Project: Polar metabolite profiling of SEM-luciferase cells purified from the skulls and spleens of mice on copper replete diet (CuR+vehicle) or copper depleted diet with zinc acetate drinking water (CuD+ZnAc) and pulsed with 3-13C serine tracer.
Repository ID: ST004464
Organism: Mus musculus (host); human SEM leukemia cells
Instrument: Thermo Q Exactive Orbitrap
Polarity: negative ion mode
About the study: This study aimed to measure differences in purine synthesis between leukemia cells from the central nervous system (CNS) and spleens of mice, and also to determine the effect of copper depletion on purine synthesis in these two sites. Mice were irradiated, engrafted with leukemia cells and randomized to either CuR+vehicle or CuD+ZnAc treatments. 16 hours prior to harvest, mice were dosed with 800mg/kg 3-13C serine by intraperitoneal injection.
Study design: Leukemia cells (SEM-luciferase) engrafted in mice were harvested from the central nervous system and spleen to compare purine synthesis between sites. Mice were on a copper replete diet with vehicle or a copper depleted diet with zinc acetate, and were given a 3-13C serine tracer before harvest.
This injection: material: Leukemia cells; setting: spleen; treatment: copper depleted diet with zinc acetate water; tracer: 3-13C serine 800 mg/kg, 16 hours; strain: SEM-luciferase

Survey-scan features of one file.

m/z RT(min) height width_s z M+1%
241.975 3.37 2.2e6 28 - -
219.983 3.40 2.2e6 18 - -
178.988 3.42 2.5e6 6 - -
141.985 3.48 3.2e6 18 - -
618.958 3.48 3.1e6 25 - -
111.986 3.50 2.4e6 10 - -
178.988 3.52 2.7e6 16 - -
105.022 3.52 2.1e6 17 - -
218.990 3.54 3.0e6 57 - -
179.996 3.54 2.1e6 10 - -
394.917 3.56 3.0e6 11 - -
94.996 3.58 3.2e6 47 - -
88.107 3.58 2.7e6 9 - -
205.982 3.59 3.3e6 42 - -
91.717 3.59 3.1e6 40 - -
394.759 3.63 3.1e6 20 - -
140.991 3.63 3.0e6 46 - -
259.963 3.63 2.8e6 18 - -
173.007 3.65 2.9e6 8 - -
153.989 3.65 2.5e6 38 - -
154.004 3.67 3.3e6 17 - -
215.988 3.67 2.2e6 16 - -
261.991 3.71 2.9e6 10 - -
220.974 3.71 2.7e6 11 - -
88.107 3.73 3.1e6 8 - -
395.024 3.73 2.5e6 17 - -
128.036 3.73 2.4e6 11 - -
176.984 3.75 2.7e6 34 - -
198.986 3.77 2.9e6 13 - -
156.001 3.79 2.8e6 36 - -
214.995 3.81 3.3e6 21 - -
178.988 3.84 3.2e6 23 - -
230.995 3.84 2.4e6 10 - -
247.978 3.90 2.3e6 13 - -
123.009 3.98 2.2e6 11 - -
152.985 4.00 2.4e6 17 - -
78.906 4.04 2.4e6 83 - -
169.988 4.05 3.4e6 23 - -
259.964 4.05 2.2e6 7 - -
98.991 4.09 3.1e6 36 - -
154.994 4.09 2.9e6 36 - -
88.108 4.09 2.6e6 51 - -
217.982 4.09 2.6e6 9 - -
141.985 4.09 2.5e6 26 - -
173.026 4.09 2.3e6 9 - -
257.952 4.11 2.8e6 10 - -
111.986 4.13 2.2e6 15 - -
194.012 4.13 2.2e6 7 - -
92.998 4.13 2.1e6 8 - -
140.990 4.15 2.2e6 20 - -
214.996 4.17 2.7e6 15 - -
94.996 4.17 2.5e6 16 - -
261.989 4.19 2.9e6 9 - -
105.022 4.19 1.9e6 8 - -
233.987 4.21 2.2e6 7 - -
174.015 4.23 2.3e6 15 - -
198.986 4.26 2.8e6 13 - -
261.990 4.28 2.3e6 7 - -
228.008 4.30 2.8e6 20 - -
138.968 4.30 2.5e6 13 - -
241.975 4.32 3.0e6 18 - -
218.990 4.34 3.3e6 47 - -
176.984 4.36 2.6e6 6 - -
189.979 4.38 2.4e6 16 - -
201.997 4.38 2.3e6 23 - -
245.039 4.38 1.8e6 6 - -
220.974 4.40 3.2e6 17 - -
395.181 4.42 3.3e6 13 - -
178.988 4.42 2.4e6 41 - -
84.975 4.44 3.1e6 13 - -
192.979 4.44 2.9e6 33 - -
261.991 4.48 3.3e6 14 - -
139.023 4.48 3.0e6 26 - -
202.014 4.48 2.9e6 7 - -
259.963 4.48 2.6e6 32 - -
139.981 4.49 2.1e6 6 - -
286.973 4.49 2.1e6 11 - -
243.985 4.51 3.0e6 23 - -
138.002 4.55 3.3e6 33 - -
167.005 4.55 2.4e6 16 - -
138.969 4.55 2.3e6 9 - -
198.015 4.55 2.0e6 13 - -
151.994 4.55 1.7e6 14 - -
176.984 4.55 1.5e6 14 - -
335.018 4.57 3.0e6 15 - -
257.866 4.57 3.0e6 8 - -
136.994 4.57 1.5e6 15 - -
283.988 4.59 2.9e6 6 - -
258.090 4.59 2.4e6 16 - -
222.983 4.59 2.3e6 7 - -
123.009 4.61 2.2e6 26 - -
198.986 4.61 1.4e6 16 - -
242.177 4.61 1.4e6 36 - -
297.154 4.63 2.0e6 32 - -
262.989 4.63 1.9e6 17 - -
101.025 4.65 3.3e6 10 - -
228.951 4.65 3.3e6 23 - -
126.968 4.67 2.4e6 28 - -
99.009 4.67 1.8e6 18 - -
372.958 4.67 1.5e6 58 - -
273.006 4.69 1.6e6 16 - -
170.010 4.69 8.1e5 9 - -
594.980 4.70 2.8e6 53 - -
394.752 4.70 2.3e6 13 - -
226.010 4.70 2.3e6 13 - -
822.914 4.70 2.1e6 25 - -
274.000 4.70 1.0e6 10 - -
908.020 4.72 2.6e6 15 - -
258.008 4.72 2.2e6 11 - -
380.988 4.72 1.3e6 9 - -
312.173 4.72 1.3e6 22 - -
261.062 4.72 1.2e6 15 - -
214.010 4.72 8.0e5 14 - -
292.965 4.74 2.5e6 21 - -
142.963 4.74 2.1e6 22 - -
326.189 4.74 1.7e6 16 - -
105.022 4.74 1.1e6 22 - -
164.072 4.74 8.7e5 36 - -
138.992 4.76 1.6e6 20 - -
257.952 4.76 1.3e6 10 - -
815.925 4.76 1.3e6 14 - -
230.009 4.78 1.1e6 13 - -
147.020 4.78 1.0e6 10 - -
146.909 4.80 1.0e6 23 - -
458.910 4.80 7.0e5 6 - -
150.002 4.82 1.5e6 25 - -
338.959 4.82 1.5e6 28 - -
205.160 4.82 9.3e5 46 - -
245.039 4.84 2.9e6 129 - -
257.867 4.84 1.3e6 8 - -
185.987 4.84 6.8e5 15 - -
618.958 4.86 1.1e6 26 - -
174.984 4.86 8.8e5 36 - -
247.978 4.86 7.6e5 17 - -
98.992 4.88 6.0e5 8 - -
277.010 4.90 8.5e5 15 - -
707.146 4.92 3.2e6 10 1 35
428.933 4.92 2.8e6 23 - -
148.044 4.92 2.5e6 25 - -
340.204 4.92 1.7e6 13 - -
395.996 4.92 1.2e6 7 - -
395.183 4.92 1.2e6 10 - -
722.164 4.92 1.2e6 11 - -
593.983 4.92 1.0e6 16 - -
179.996 4.92 1.0e6 25 - -
396.998 4.92 8.9e5 14 - -
161.036 4.92 7.3e5 22 - -
693.130 4.92 7.3e5 13 - -
85.004 4.93 9.1e5 35 - -
834.906 4.93 6.4e5 10 - -
154.058 4.97 2.5e6 21 - -
154.996 4.97 1.1e6 24 - -
318.892 4.97 6.1e5 10 - -
721.161 4.99 2.6e6 40 - -
228.008 4.99 7.9e5 28 - -
71.014 4.99 5.7e5 16 - -
588.993 5.01 7.8e5 9 - -
216.015 5.03 5.4e5 5 - -
418.944 5.05 1.0e6 48 - -
214.120 5.05 8.9e5 9 - -
815.926 5.07 7.3e5 10 - -
204.086 5.07 7.3e5 13 - -
152.993 5.07 6.3e5 9 - -
258.091 5.09 1.3e6 26 - -
214.010 5.09 9.5e5 9 - -
199.023 5.09 6.6e5 12 - -
83.025 5.09 6.5e5 17 - -
94.996 5.09 6.2e5 6 - -
99.009 5.11 2.0e6 9 - -
263.972 5.11 5.2e5 15 - -
394.751 5.13 1.6e6 15 - -
230.995 5.15 5.9e5 12 - -
159.030 5.16 2.2e6 16 - -
189.980 5.16 4.7e5 15 - -
395.175 5.18 1.8e6 36 - -
492.934 5.18 1.0e6 25 - -
232.986 5.18 9.6e5 23 - -
178.987 5.18 8.9e5 15 - -
261.990 5.18 6.2e5 14 - -
156.996 5.18 6.1e5 9 - -
167.989 5.18 4.5e5 27 - -
395.942 5.20 1.1e6 25 - -
321.002 5.20 7.0e5 13 - -
92.998 5.20 5.3e5 8 - -
100.041 5.20 5.2e5 9 - -
395.996 5.22 1.2e6 14 - -
791.003 5.22 1.1e6 14 - -
154.004 5.22 9.3e5 18 - -
212.018 5.22 7.1e5 13 - -
693.130 5.22 6.2e5 13 - -
377.055 5.24 1.6e6 18 - -
394.757 5.24 1.5e6 31 - -
84.975 5.24 5.9e5 8 - -
246.043 5.26 8.3e5 14 - -
141.020 5.28 2.7e6 20 - -
151.981 5.28 2.6e6 14 - -
111.995 5.28 2.0e6 21 - -
219.983 5.28 7.2e5 27 - -
394.902 5.28 6.6e5 20 - -
198.986 5.28 5.8e5 23 - -
